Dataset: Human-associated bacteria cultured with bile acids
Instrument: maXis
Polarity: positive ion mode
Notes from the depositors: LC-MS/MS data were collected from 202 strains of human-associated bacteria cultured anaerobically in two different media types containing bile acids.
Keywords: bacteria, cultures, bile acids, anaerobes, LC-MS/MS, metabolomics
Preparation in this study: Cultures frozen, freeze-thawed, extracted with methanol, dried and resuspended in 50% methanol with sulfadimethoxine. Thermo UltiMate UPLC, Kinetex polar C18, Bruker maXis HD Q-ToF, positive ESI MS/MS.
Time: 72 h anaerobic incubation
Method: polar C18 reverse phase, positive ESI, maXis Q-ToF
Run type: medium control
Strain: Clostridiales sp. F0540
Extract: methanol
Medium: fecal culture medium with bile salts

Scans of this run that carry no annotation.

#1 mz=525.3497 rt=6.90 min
525.3525=100 522.5971=31 252.8768=25 184.8902=18 523.2721=18 346.8088=18 253.1540=15 388.8615=14 457.3235=14 186.9952=12

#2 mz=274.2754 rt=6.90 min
274.2771=100 106.0872=21 256.2600=14 88.0770=13 125.0796=6 85.1048=6 203.0883=5 102.0957=5 233.1243=4 184.8877=4

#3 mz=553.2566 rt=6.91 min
553.2579=100 550.6298=47 551.6301=25 419.1841=10 420.1813=4 283.2606=4 437.2759=4 158.9620=4 264.2691=4 184.8945=4

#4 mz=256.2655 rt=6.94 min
256.2647=100 103.0953=14 117.1122=9 157.0995=8 88.9996=8 174.1002=8 124.0914=8 83.0868=8 230.1537=7 93.0717=7

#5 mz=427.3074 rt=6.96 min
90.9769=100 427.3052=91 158.9645=49 425.2896=32 301.1420=16 315.1251=12 226.9526=11 167.1132=8 176.9841=8 357.1571=8

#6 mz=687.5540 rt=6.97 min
685.4410=100 687.5598=66 216.9225=60 383.3169=36 685.6378=34 357.1512=30 598.0340=24 225.0195=23 683.1362=23 598.8502=22

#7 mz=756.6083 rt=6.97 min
184.0732=100 688.6235=85 689.6239=26 690.6353=12 551.5095=10 226.9512=9 90.9786=8 570.5243=7 146.9816=7 688.5492=7

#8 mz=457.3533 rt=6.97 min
457.3473=100 184.8890=46 455.2947=13 250.0253=13 203.1022=12 228.2419=10 388.1275=10 398.2978=9 90.9767=9 253.8799=9

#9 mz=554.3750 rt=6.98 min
554.3722=100 216.9255=32 551.6364=28 552.6464=16 251.1206=12 97.1041=11 533.6443=9 284.2840=9 200.9503=9 200.8984=8

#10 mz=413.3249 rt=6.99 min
413.3226=100 372.1675=18 90.9804=16 283.2343=8 363.2019=7 120.9858=6 357.1972=6 326.2723=6 411.2319=6 327.2294=5

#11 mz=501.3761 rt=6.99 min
158.9651=100 501.3778=68 90.9769=65 252.8746=25 184.8902=21 226.9493=20 151.1205=8 198.1858=7 314.7629=7 320.8632=7

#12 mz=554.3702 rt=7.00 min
554.3704=100 551.6351=81 226.9526=29 552.6357=22 264.2727=18 437.1809=12 265.2786=10 285.2257=10 351.0829=10 552.5682=10

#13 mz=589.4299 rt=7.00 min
589.4330=100 587.5494=64 252.8789=29 554.3679=13 184.8891=9 587.3465=9 250.1774=8 525.2670=8 541.4224=8 437.2025=7

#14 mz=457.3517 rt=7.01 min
457.3502=100 184.8932=13 455.2769=10 252.8767=8 455.3593=8 334.0813=6 268.3018=5 439.4179=5 161.1403=5 443.3383=5
